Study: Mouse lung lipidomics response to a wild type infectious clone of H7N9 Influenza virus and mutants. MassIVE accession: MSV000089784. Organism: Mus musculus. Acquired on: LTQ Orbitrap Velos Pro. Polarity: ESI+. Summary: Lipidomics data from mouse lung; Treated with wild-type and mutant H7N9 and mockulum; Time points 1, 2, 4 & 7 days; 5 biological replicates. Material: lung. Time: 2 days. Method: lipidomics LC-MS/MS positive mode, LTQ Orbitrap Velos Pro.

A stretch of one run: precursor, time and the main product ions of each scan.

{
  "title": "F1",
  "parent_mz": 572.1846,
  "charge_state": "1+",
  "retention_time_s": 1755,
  "mz": [352.9687, 371.1354, 373.1350, 374.0968, 375.1878, 387.2336, 427.4832, 437.2731, 467.3117, 474.5214, 497.3786, 509.4324, 512.3264, 513.3011, 514.5449, 523.1159, 527.0636, 528.1313, 553.4876, 554.4904, 555.3431, 563.9603],
  "rel": [5, 5, 16, 11, 23, 6, 5, 7, 5, 6, 5, 20, 9, 5, 6, 100, 33, 14, 13, 55, 28, 8]
}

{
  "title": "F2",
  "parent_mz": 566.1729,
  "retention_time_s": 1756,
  "mz": [100.0043, 104.1067, 114.9902, 114.9929, 184.0723, 263.3199, 281.7990, 381.9019, 382.3603, 434.8414, 483.0661],
  "rel": [6, 45, 5, 5, 100, 7, 6, 7, 6, 6, 5]
}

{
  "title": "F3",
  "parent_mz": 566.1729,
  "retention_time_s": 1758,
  "mz": [184.0811, 223.0434, 253.2379, 280.9873, 297.1534, 299.1072, 372.1298, 425.4339, 431.1183, 468.4824, 492.4138, 503.1362, 506.4190, 507.6060, 508.4138, 521.0541, 521.9227, 529.5827, 530.5477, 547.5263, 548.4388, 549.4362],
  "rel": [19, 8, 5, 19, 9, 13, 7, 5, 3, 5, 3, 8, 12, 6, 5, 61, 6, 5, 4, 10, 100, 4]
}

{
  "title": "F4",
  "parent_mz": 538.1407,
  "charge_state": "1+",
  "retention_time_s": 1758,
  "mz": [149.0440, 151.0408, 167.0559, 184.0725, 221.0826, 281.0497, 282.0497, 283.0468, 299.0598, 300.0592, 301.0573, 304.9027, 322.9129, 346.9720, 360.8363, 361.0243, 417.0319, 419.8502, 420.8479, 435.8484, 436.8504, 478.8630],
  "rel": [78, 23, 15, 15, 13, 59, 25, 67, 78, 27, 87, 26, 40, 17, 27, 15, 69, 100, 15, 12, 11, 59]
}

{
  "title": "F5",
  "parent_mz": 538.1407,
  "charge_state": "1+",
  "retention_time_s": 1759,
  "mz": [281.0860, 282.1023, 283.0062, 299.0710, 419.8581, 475.4840, 477.3301, 478.0963, 478.9246, 493.4193, 505.0994, 519.5277, 521.0639],
  "rel": [9, 4, 11, 2, 3, 2, 3, 2, 3, 4, 41, 5, 100]
}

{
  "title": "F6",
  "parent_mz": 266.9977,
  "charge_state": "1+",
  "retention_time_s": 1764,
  "mz": [99.1271, 123.0929, 125.0731, 137.0993, 149.0927, 155.0902, 165.1755, 169.0956, 183.1487, 191.0940, 193.2066, 195.0869, 203.2105, 207.2472, 209.2021, 211.0476, 225.1700, 231.1233, 239.2330, 248.1301, 249.1313, 250.0584],
  "rel": [4, 8, 4, 5, 4, 4, 5, 22, 5, 4, 6, 4, 9, 8, 11, 19, 11, 21, 10, 10, 100, 6]
}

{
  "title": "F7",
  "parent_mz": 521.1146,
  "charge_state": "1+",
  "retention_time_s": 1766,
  "mz": [207.0608, 223.0627, 281.0347, 281.9754, 283.0311, 297.0612, 298.9667, 461.3421, 463.3176, 475.3315, 485.4112, 489.1366, 502.4726, 503.2465, 504.4146, 505.1525],
  "rel": [8, 41, 100, 9, 23, 25, 25, 2, 3, 6, 3, 3, 32, 49, 8, 67]
}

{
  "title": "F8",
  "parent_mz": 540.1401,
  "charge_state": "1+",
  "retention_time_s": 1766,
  "mz": [223.1708, 281.1335, 283.0941, 284.1760, 298.9635, 340.3205, 355.3409, 433.2603, 459.4508, 467.3452, 476.5010, 477.4422, 478.4198, 479.4240, 495.3474, 504.4326, 505.3949, 506.6029, 507.2224, 521.4720, 522.5352, 523.3240],
  "rel": [5, 6, 12, 3, 7, 6, 4, 4, 3, 4, 9, 19, 7, 6, 27, 4, 6, 4, 12, 8, 39, 100]
}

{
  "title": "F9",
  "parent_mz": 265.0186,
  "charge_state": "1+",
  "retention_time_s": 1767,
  "mz": [123.0957, 135.1585, 137.1492, 149.0491, 151.1066, 161.0694, 167.1254, 177.2254, 191.2364, 194.2151, 195.1660, 201.1206, 205.0796, 207.1868, 209.1896, 218.2220, 219.1070, 221.2066, 223.1195, 237.2831, 247.2174, 248.1973],
  "rel": [8, 8, 5, 6, 4, 4, 6, 4, 3, 3, 8, 3, 11, 14, 3, 4, 9, 9, 8, 4, 100, 7]
}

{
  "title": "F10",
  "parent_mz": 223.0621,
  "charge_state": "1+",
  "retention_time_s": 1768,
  "mz": [163.0867, 177.0209, 205.1041, 206.9799, 209.1257],
  "rel": [3, 17, 13, 100, 5]
}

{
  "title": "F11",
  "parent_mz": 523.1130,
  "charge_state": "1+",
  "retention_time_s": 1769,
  "mz": [206.9933, 223.0371, 223.9557, 225.1145, 281.0648, 282.0229, 283.0314, 297.0762, 298.0913, 299.1489, 301.0964, 459.4391, 460.3829, 463.5194, 477.4449, 478.3694, 481.3134, 491.1540, 504.5595, 505.3225, 506.3428, 507.1841],
  "rel": [8, 32, 8, 20, 49, 26, 68, 18, 8, 32, 16, 20, 11, 11, 12, 13, 8, 8, 76, 100, 9, 15]
}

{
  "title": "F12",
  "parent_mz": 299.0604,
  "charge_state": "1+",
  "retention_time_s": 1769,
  "mz": [175.2081, 190.9737, 192.1215],
  "rel": [93, 97, 100]
}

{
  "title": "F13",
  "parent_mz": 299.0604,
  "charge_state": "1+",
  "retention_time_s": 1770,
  "mz": [113.0776, 137.1374, 163.0018, 183.1718, 187.0746, 199.1799, 211.2630, 217.1572, 238.9831, 240.1215, 241.1563, 243.1711, 253.2109, 254.1425, 257.1319, 263.2188, 267.2551, 271.2834, 280.2734, 281.2711, 282.1950, 282.9872],
  "rel": [5, 6, 6, 8, 7, 23, 18, 12, 32, 15, 10, 6, 14, 18, 19, 14, 6, 9, 8, 100, 17, 72]
}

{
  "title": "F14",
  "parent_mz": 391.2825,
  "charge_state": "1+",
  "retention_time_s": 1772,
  "mz": [113.1139, 148.9946, 167.0161, 233.0927, 247.0273, 261.0055, 275.1993, 279.1083, 289.1020, 373.2373],
  "rel": [24, 100, 20, 3, 4, 23, 5, 79, 2, 6]
}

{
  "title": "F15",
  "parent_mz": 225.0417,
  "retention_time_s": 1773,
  "mz": [105.0914, 111.1159, 113.1262, 123.0963, 137.1017, 141.1120, 151.0181, 161.1070, 163.2079, 165.1751, 179.1363, 183.1308, 189.2428, 197.1254, 207.1146, 208.0643, 208.9959, 209.9686, 210.8843],
  "rel": [4, 4, 3, 2, 3, 3, 5, 2, 3, 2, 10, 19, 5, 6, 63, 4, 100, 4, 2]
}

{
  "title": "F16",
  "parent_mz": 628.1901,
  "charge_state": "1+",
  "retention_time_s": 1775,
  "mz": [223.1130, 269.2200, 341.2555, 342.2303, 355.1433, 371.0421, 383.4399, 439.4840, 445.2430, 489.0844, 505.1577, 529.4584, 530.5032, 547.4847, 564.6788, 565.5421, 582.7505, 583.5266, 593.4532, 609.3845, 610.5237, 611.4715],
  "rel": [10, 7, 100, 19, 6, 15, 4, 6, 5, 21, 19, 6, 11, 6, 4, 12, 5, 7, 10, 8, 22, 14]
}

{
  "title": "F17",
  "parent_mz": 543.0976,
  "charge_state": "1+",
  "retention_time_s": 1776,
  "mz": [340.3794, 367.3358, 383.2517, 411.2701, 455.3374, 461.2448, 468.4158, 469.5313, 479.5019, 480.4441, 483.3839, 485.4962, 486.2778, 494.8164, 496.4414, 497.4205, 498.3853, 499.3990, 508.4113, 524.5035, 525.4514, 526.3728],
  "rel": [7, 8, 10, 12, 7, 7, 6, 10, 9, 12, 9, 8, 6, 7, 12, 18, 11, 15, 36, 16, 100, 47]
}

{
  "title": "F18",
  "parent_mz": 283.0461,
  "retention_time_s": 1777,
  "mz": [191.0247, 247.2399, 252.0027, 265.2535, 266.0177, 267.0160, 283.0472],
  "rel": [1, 1, 1, 1, 1, 1, 100]
}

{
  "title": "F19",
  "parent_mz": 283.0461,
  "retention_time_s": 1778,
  "mz": [123.1314, 133.0534, 149.1310, 169.1276, 177.1584, 185.1476, 195.1589, 199.1704, 209.2090, 223.1055, 225.1289, 227.2509, 237.2133, 240.2552, 241.2073, 242.0155, 247.2793, 248.2705, 264.3004, 265.2126, 266.2006, 267.0495],
  "rel": [4, 4, 3, 3, 5, 5, 3, 3, 4, 9, 3, 6, 5, 3, 7, 3, 21, 3, 4, 100, 11, 27]
}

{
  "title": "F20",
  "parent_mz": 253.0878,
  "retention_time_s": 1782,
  "mz": [111.0659, 113.1320, 121.1480, 139.1267, 141.0674, 147.0904, 169.0358, 175.0450, 177.1384, 181.1806, 183.1284, 193.0265, 194.2013, 195.0480, 197.1539, 207.1544, 207.8763, 211.0339, 217.2272, 235.1621],
  "rel": [2, 2, 5, 4, 4, 3, 3, 3, 2, 4, 3, 16, 2, 60, 7, 7, 4, 63, 26, 100]
}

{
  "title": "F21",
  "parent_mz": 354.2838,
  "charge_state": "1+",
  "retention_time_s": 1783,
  "mz": [103.0379, 175.0031, 266.9477, 309.1993, 336.3131, 337.2074],
  "rel": [100, 68, 14, 4, 10, 33]
}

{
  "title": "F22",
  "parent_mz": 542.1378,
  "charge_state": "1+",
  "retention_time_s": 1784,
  "mz": [123.1071, 282.2676, 283.2714, 341.3514, 348.4035, 412.3234, 419.3956, 461.4223, 466.3913, 479.4325, 482.2536, 486.2681, 495.3412, 497.4164, 499.3881, 505.5975, 507.3996, 508.2660, 509.3626, 523.5153, 524.5580, 525.3561],
  "rel": [4, 3, 4, 4, 4, 4, 4, 5, 4, 21, 10, 5, 21, 25, 10, 3, 48, 5, 4, 8, 43, 100]
}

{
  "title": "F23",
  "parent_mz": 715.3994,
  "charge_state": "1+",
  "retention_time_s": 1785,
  "mz": [603.3436, 659.3989, 660.5028, 670.4827],
  "rel": [14, 100, 3, 9]
}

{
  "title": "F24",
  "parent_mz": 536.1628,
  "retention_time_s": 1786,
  "mz": [147.0649, 149.0442, 167.0546, 221.0831, 223.0625, 225.0423, 239.0935, 281.0500, 297.0805, 299.0605, 326.9642, 341.0163, 344.9747, 355.0688, 359.0267, 415.0349, 417.8550, 476.8689, 503.1042],
  "rel": [2, 49, 12, 13, 10, 3, 5, 73, 2, 100, 5, 12, 16, 2, 15, 58, 2, 4, 6]
}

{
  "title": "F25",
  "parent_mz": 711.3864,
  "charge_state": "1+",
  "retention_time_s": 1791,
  "mz": [352.2303, 359.2820, 367.2382, 407.2876, 526.4609, 530.2426, 565.4738, 587.5415, 595.4984, 613.5045, 617.3997, 638.4614, 653.3936, 654.3981, 655.1271, 665.3883, 666.7141, 680.9042, 692.9393, 693.5636],
  "rel": [2, 2, 2, 3, 5, 3, 4, 7, 2, 11, 3, 2, 100, 3, 3, 4, 5, 3, 3, 15]
}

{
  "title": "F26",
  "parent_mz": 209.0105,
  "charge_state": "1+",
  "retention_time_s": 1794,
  "mz": [121.0952, 125.1177, 137.1590, 139.0258, 147.1840, 149.1784, 150.0494, 151.1408, 153.1056, 163.2052, 165.1444, 167.1267, 173.0509, 177.1840, 182.0224, 191.1251, 192.0448, 192.9445, 193.8914],
  "rel": [3, 2, 3, 5, 3, 5, 3, 11, 3, 9, 4, 13, 7, 4, 2, 100, 9, 59, 2]
}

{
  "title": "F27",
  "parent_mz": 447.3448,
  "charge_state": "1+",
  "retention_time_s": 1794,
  "mz": [117.0096, 147.0199, 147.1173, 149.0226, 165.0312, 189.0311, 245.0924, 255.0762, 259.0115, 281.7255, 281.7469, 284.7621, 331.7033, 335.0406, 343.0187, 346.9435, 361.0252, 361.0961, 391.1049, 407.1467],
  "rel": [100, 39, 16, 82, 13, 16, 38, 11, 43, 8, 8, 12, 9, 19, 20, 10, 34, 22, 48, 10]
}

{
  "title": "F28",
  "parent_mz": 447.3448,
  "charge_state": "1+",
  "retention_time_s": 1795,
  "mz": [83.0712, 99.0760, 141.0526, 149.0498, 167.1337, 289.0309, 307.2002, 335.2905, 343.0601, 356.2707, 357.0800, 384.2213, 387.0990, 389.1868, 391.1302, 402.1854, 429.3376, 430.4175, 431.1077, 432.0312, 438.7113],
  "rel": [2, 15, 62, 9, 2, 91, 37, 3, 4, 2, 14, 4, 3, 3, 20, 6, 21, 7, 100, 3, 2]
}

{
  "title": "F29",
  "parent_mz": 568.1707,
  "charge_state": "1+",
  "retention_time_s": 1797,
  "mz": [299.1692, 301.0397, 380.2121, 427.4044, 441.5116, 459.5159, 463.2218, 477.8186, 480.4347, 481.3603, 487.5720, 494.4148, 505.5140, 508.2778, 510.4683, 522.6550, 523.4325, 532.3781, 549.7064, 550.5306, 551.5020, 552.1334],
  "rel": [6, 11, 6, 10, 7, 6, 9, 6, 7, 13, 14, 8, 55, 11, 9, 34, 100, 8, 18, 43, 20, 12]
}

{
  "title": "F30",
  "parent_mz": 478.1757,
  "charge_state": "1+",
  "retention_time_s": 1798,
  "mz": [137.1737, 141.0265, 157.0207, 213.0397, 237.1419, 297.1555, 342.2693, 346.2692, 371.1117, 376.4228, 404.3718, 415.2493, 418.4005, 419.3307, 420.2690, 422.0166, 432.3437, 433.3329, 445.4446, 459.5092, 460.4071, 461.2413],
  "rel": [5, 6, 8, 5, 8, 5, 5, 5, 49, 5, 6, 23, 6, 5, 9, 8, 6, 100, 5, 23, 56, 37]
}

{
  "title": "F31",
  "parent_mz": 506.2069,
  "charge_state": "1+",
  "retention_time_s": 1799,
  "mz": [155.0826, 281.0883, 282.0594, 283.0742, 284.0724, 371.0822, 376.3579, 402.1557, 408.3535, 416.1174, 417.2416, 418.0558, 419.3326, 443.3421, 445.3107, 446.3688, 447.3641, 448.3655, 461.2792, 488.4373, 489.5457, 490.2252],
  "rel": [13, 17, 26, 25, 28, 41, 6, 7, 6, 7, 8, 23, 7, 15, 7, 8, 9, 7, 100, 46, 15, 67]
}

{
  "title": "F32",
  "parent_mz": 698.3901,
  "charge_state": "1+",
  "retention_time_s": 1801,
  "mz": [184.0502, 282.2484, 513.5083, 524.3224, 531.5890, 557.4691, 562.4673, 563.4573, 574.7504, 578.6499, 581.4840, 593.2601, 600.6606, 622.3793, 635.5258, 638.4830, 653.4824, 654.5363, 655.4994, 662.7358, 680.5520, 681.4974],
  "rel": [17, 17, 16, 21, 14, 68, 20, 26, 37, 29, 15, 30, 100, 28, 28, 23, 27, 26, 16, 18, 88, 30]
}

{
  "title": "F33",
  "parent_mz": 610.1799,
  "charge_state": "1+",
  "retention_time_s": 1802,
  "mz": [149.0442, 167.0549, 184.0712, 221.0832, 225.0403, 239.0936, 266.9970, 281.0498, 285.0082, 299.0604, 344.9744, 355.0681, 400.9827, 415.0345, 418.9933],
  "rel": [19, 4, 2, 30, 3, 14, 5, 14, 39, 22, 5, 100, 14, 10, 8]
}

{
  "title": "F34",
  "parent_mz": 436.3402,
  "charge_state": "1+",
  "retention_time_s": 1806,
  "mz": [97.0650, 98.9839, 99.0444, 100.1118, 149.0225, 170.0830, 197.9396, 209.8634, 210.9495, 346.9042, 360.0602, 436.3363],
  "rel": [4, 27, 4, 100, 39, 5, 4, 5, 5, 5, 9, 4]
}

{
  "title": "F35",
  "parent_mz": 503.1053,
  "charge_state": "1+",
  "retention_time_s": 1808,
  "mz": [99.9301, 100.1117, 147.0649, 149.0441, 167.0546, 221.0830, 222.0507, 236.0905, 239.0930, 281.0497, 283.0262, 299.0603, 326.9645, 341.0168, 344.9746, 359.0262, 415.0347],
  "rel": [2, 4, 4, 100, 21, 16, 2, 7, 8, 70, 3, 100, 9, 15, 44, 16, 39]
}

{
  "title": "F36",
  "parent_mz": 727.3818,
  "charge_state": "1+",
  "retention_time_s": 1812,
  "mz": [507.3836, 540.2158, 569.8657, 607.6480, 628.2160, 629.5754, 630.4652, 640.4083, 651.5697, 652.3425, 653.4531, 654.3997, 664.5687, 666.5725, 667.5599, 668.4696, 669.4677, 671.6853, 682.8368, 691.5881, 692.4872, 709.6259],
  "rel": [3, 3, 3, 27, 3, 100, 4, 4, 5, 3, 14, 41, 8, 3, 7, 5, 56, 3, 4, 3, 4, 20]
}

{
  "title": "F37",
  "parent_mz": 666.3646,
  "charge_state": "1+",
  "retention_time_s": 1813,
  "mz": [215.1422, 223.0509, 271.2047, 279.1135, 335.1758, 433.1523, 453.1212, 509.1830, 565.2460, 621.3083],
  "rel": [3, 4, 7, 9, 10, 6, 9, 41, 13, 100]
}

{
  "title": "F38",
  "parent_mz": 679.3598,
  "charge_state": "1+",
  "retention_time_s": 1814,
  "mz": [253.1184, 296.9459, 341.2922, 367.3734, 373.2390, 425.6588, 475.3459, 494.5353, 506.4150, 509.4796, 575.7259, 576.5486, 605.4090, 606.4255, 612.9374, 617.3636, 618.7007, 621.5134, 622.3603, 633.0242, 634.4843, 661.6134],
  "rel": [12, 9, 14, 10, 8, 9, 10, 12, 8, 16, 11, 17, 45, 100, 8, 20, 8, 34, 15, 9, 12, 66]
}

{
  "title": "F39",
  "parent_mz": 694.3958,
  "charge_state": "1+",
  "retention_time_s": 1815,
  "mz": [509.4500, 519.5530, 551.6552, 553.6348, 571.6191, 579.5613, 595.5210, 603.5223, 613.5292, 618.4184, 621.3502, 622.3815, 631.4252, 632.7330, 634.3336, 637.4454, 648.4861, 649.5940, 659.2781, 675.6013, 676.4403, 677.6019],
  "rel": [12, 4, 24, 6, 4, 6, 4, 5, 7, 5, 100, 7, 17, 6, 6, 5, 4, 10, 9, 16, 25, 9]
}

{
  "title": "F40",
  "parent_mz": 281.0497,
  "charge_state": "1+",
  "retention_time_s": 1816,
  "mz": [136.9942, 139.0405, 149.0133, 151.0994, 165.1734, 179.1105, 206.0828, 207.1605, 217.9339, 221.1816, 223.1764, 225.0552, 235.2058, 237.1664, 239.0732, 244.2810, 245.2877, 253.2316, 262.3189, 263.2173, 264.2647, 265.1382],
  "rel": [3, 3, 3, 6, 4, 5, 3, 7, 3, 11, 6, 4, 15, 4, 5, 3, 17, 6, 11, 100, 5, 6]
}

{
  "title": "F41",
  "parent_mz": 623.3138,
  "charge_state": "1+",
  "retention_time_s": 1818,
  "mz": [147.1162, 148.1195, 189.1628, 190.1664, 223.0508, 239.0457, 244.9965, 245.9999, 279.1136, 280.1170, 295.1083, 296.1117, 321.0275, 322.0316, 377.0901, 378.0937, 379.0953, 433.1523, 434.1561, 435.1583, 566.2490, 623.3143],
  "rel": [11, 5, 3, 2, 2, 3, 10, 2, 2, 2, 4, 3, 5, 2, 7, 8, 2, 33, 55, 20, 2, 100]
}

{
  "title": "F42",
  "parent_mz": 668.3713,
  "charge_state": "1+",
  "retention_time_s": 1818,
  "mz": [271.2040, 272.2079, 279.1125, 280.1162, 335.1735, 336.1786, 337.1832, 434.1571, 435.1555, 454.1279, 455.1262, 509.1839, 510.1858, 511.1890, 566.2543, 567.2483, 622.3121, 623.3132],
  "rel": [3, 3, 3, 5, 2, 4, 3, 3, 3, 3, 4, 2, 15, 22, 3, 9, 12, 100]
}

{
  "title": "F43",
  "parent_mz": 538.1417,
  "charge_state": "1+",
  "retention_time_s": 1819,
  "mz": [104.1067, 124.9994, 130.1127, 149.0440, 151.0405, 184.0726, 223.0628, 225.0421, 281.0497, 282.0485, 283.0475, 299.0603, 300.0604, 301.0576, 304.9045, 322.9154, 343.0211, 346.9725, 360.8403, 417.0278, 419.8493, 453.1030],
  "rel": [100, 5, 3, 17, 5, 28, 20, 14, 24, 5, 14, 30, 8, 22, 4, 5, 4, 9, 6, 6, 17, 4]
}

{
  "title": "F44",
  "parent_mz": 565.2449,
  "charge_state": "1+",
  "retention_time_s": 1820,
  "mz": [215.1600, 241.1939, 271.2126, 279.0926, 335.1891, 453.1806, 509.2224, 509.8540],
  "rel": [4, 3, 10, 6, 19, 7, 100, 5]
}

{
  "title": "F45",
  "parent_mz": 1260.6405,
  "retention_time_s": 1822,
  "mz": [817.5363, 950.7134, 1114.8563, 1175.6890, 1223.6261, 1242.9803],
  "rel": [14, 100, 5, 5, 5, 12]
}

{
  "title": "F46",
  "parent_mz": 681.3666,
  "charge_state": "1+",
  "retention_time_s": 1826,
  "mz": [227.1681, 257.0936, 268.0726, 383.4274, 393.0788, 401.7634, 473.4552, 494.5507, 496.5164, 500.6531, 518.6543, 538.5908, 582.4312, 602.8873, 608.5536, 618.6328, 621.4968, 622.3643, 635.8692, 636.6416, 639.3725, 663.6232],
  "rel": [5, 6, 4, 7, 5, 4, 11, 5, 14, 13, 12, 9, 5, 5, 7, 6, 100, 97, 11, 5, 10, 29]
}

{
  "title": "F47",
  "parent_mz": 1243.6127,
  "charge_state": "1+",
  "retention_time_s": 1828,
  "mz": [376.4171, 378.0864, 433.1480, 509.2386, 510.3003, 621.3972, 622.3636, 623.4797, 872.3960, 891.7191, 1015.2242, 1037.7556, 1107.4856, 1125.7397, 1145.3086, 1183.3300, 1225.6925, 1226.3254],
  "rel": [3, 7, 4, 3, 4, 100, 94, 61, 6, 4, 11, 6, 13, 6, 9, 4, 5, 6]
}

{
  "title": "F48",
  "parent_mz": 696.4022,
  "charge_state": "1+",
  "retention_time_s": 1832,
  "mz": [471.3696, 474.2911, 480.3687, 504.4245, 511.4910, 512.1091, 598.5777, 599.5287, 614.6849, 617.5618, 621.4167, 622.4142, 623.4052, 633.5799, 636.6142, 637.5559, 638.4630, 651.3986, 660.8066, 677.7992, 678.5090, 679.5408],
  "rel": [5, 4, 4, 4, 43, 6, 16, 5, 5, 6, 100, 18, 27, 6, 5, 5, 4, 12, 6, 12, 36, 14]
}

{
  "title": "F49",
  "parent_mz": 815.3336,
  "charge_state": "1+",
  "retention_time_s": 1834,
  "mz": [183.9705, 184.9276, 194.9313, 195.9416, 337.2196, 461.2161, 621.4738, 629.6172, 630.5934, 631.5918, 635.4124, 636.4966, 643.4502, 674.6372, 675.5797, 676.4548, 771.2568, 772.4707, 780.6337, 797.6636, 798.6732, 799.6571],
  "rel": [53, 4, 100, 19, 10, 3, 4, 4, 33, 61, 6, 9, 6, 3, 12, 4, 9, 9, 5, 22, 46, 4]
}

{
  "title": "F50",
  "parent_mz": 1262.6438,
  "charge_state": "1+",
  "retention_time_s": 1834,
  "mz": [357.3173, 637.4493, 906.2013, 933.5818, 951.5665, 1172.7268, 1177.4750, 1217.7491, 1230.6638],
  "rel": [4, 5, 7, 7, 100, 11, 8, 10, 15]
}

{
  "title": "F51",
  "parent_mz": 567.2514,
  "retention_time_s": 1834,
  "mz": [159.0798, 215.1422, 216.1458, 217.1477, 223.0510, 224.0543, 225.0567, 271.2043, 272.2077, 273.2112, 279.1133, 280.1165, 281.1192, 336.1779, 337.1821, 378.0948, 379.0938, 454.1222, 455.1265, 510.1863, 511.1892, 567.2509],
  "rel": [5, 8, 9, 5, 8, 9, 4, 10, 13, 11, 11, 12, 8, 7, 8, 6, 6, 8, 18, 13, 51, 100]
}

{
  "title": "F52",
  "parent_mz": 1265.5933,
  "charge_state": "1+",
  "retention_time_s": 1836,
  "mz": [643.3679, 644.3594, 645.3369],
  "rel": [57, 100, 63]
}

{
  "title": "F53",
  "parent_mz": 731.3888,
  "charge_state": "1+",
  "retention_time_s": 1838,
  "mz": [184.0808, 364.3319, 368.3241, 464.3281, 471.2383, 481.3841, 503.3773, 546.5466, 590.6307, 615.3108, 621.3700, 633.5662, 671.6744, 672.5353, 675.3624, 686.3447, 688.2444, 693.4633, 712.6323, 713.5289, 714.5565, 715.2058],
  "rel": [100, 7, 8, 7, 8, 7, 7, 7, 26, 8, 9, 92, 10, 11, 12, 15, 8, 7, 8, 71, 23, 6]
}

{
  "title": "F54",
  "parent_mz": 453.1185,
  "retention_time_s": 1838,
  "mz": [141.0695, 143.0852, 147.0201, 159.0800, 175.0150, 205.0406, 211.0513, 223.0511, 239.0461, 241.0617, 279.1139, 297.1243, 397.0591, 453.1214],
  "rel": [3, 5, 3, 9, 6, 5, 2, 100, 2, 29, 8, 5, 35, 28]
}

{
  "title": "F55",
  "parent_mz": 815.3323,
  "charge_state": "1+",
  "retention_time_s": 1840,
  "mz": [116.9676, 124.9990, 184.0724, 185.0761, 195.0350, 685.2255],
  "rel": [39, 2, 79, 5, 100, 3]
}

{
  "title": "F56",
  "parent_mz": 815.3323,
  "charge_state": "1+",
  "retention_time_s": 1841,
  "mz": [184.0206, 194.9709, 629.6488, 630.6859, 673.6893, 674.6559, 771.5021, 796.6797, 797.6942],
  "rel": [17, 100, 20, 29, 2, 4, 7, 10, 12]
}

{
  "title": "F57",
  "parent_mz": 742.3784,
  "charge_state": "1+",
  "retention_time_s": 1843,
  "mz": [97.8963, 103.0874, 184.0723, 203.0612, 219.1745, 223.2718, 249.7976, 288.3287, 313.1161, 357.6875, 360.0865, 369.1805, 453.3392, 516.0911, 543.1868, 599.2496, 621.3176, 655.3124, 671.7598, 684.2218, 685.2372, 724.9810],
  "rel": [4, 4, 55, 4, 5, 3, 3, 4, 6, 4, 4, 16, 4, 3, 39, 100, 5, 80, 5, 13, 4, 4]
}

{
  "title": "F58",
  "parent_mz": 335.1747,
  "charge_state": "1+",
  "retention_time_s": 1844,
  "mz": [193.0133, 197.1771, 205.0483, 213.1401, 215.1281, 223.0009, 231.1237, 243.1600, 271.1823, 277.1172, 279.0898, 279.9065, 281.1100, 305.2190, 317.2632],
  "rel": [4, 2, 4, 8, 8, 20, 2, 44, 45, 12, 100, 3, 8, 3, 3]
}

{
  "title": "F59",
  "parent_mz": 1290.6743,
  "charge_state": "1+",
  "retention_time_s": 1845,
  "mz": [331.1391, 393.2705, 632.3796, 637.3922, 650.2438, 842.4805, 850.5222, 878.4497, 919.6149, 922.7023, 980.5293, 982.4172, 1034.7129, 1045.9698, 1052.6406, 1088.8907, 1148.0548, 1151.4797, 1205.7642, 1255.7522, 1271.8428, 1272.7716],
  "rel": [11, 12, 15, 17, 25, 18, 23, 18, 18, 13, 100, 11, 28, 21, 21, 17, 20, 22, 36, 32, 13, 37]
}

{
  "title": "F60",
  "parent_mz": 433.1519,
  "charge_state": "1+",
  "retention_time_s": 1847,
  "mz": [215.0793, 223.0287, 244.9818, 279.1029, 321.0183, 322.8919, 335.1647, 377.0569, 377.6853],
  "rel": [7, 6, 9, 19, 27, 3, 3, 100, 5]
}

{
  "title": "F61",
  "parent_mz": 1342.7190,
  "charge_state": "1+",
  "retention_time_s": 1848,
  "mz": [556.3992, 603.4843, 609.2020, 643.8770, 676.3546, 720.3551, 721.3322, 722.2793, 723.4016, 729.5636, 894.8723, 914.5957, 928.3818, 946.4684, 1137.5752, 1166.3522, 1196.6661, 1237.8512, 1279.8199, 1289.1849, 1324.8802, 1326.1780],
  "rel": [20, 19, 18, 22, 14, 39, 45, 42, 17, 20, 19, 15, 28, 15, 17, 27, 13, 13, 22, 16, 100, 23]
}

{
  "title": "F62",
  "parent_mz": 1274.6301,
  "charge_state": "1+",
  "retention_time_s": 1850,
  "mz": [543.6105, 577.4371, 649.3037, 779.4987, 784.8660, 832.4561, 842.3615, 974.5571, 1021.1646, 1080.8813, 1085.7311, 1110.4697, 1130.5897, 1184.4811, 1189.9182, 1202.4656, 1208.4414, 1211.8511, 1215.7173, 1222.0178, 1256.7716, 1262.0481],
  "rel": [14, 10, 11, 11, 16, 11, 14, 15, 15, 18, 12, 16, 12, 11, 20, 12, 19, 14, 12, 10, 100, 18]
}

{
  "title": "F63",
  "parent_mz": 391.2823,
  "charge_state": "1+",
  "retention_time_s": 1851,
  "mz": [71.1038, 113.0727, 148.9603, 166.9658, 261.0964, 279.0945, 373.2278],
  "rel": [12, 32, 99, 26, 18, 100, 6]
}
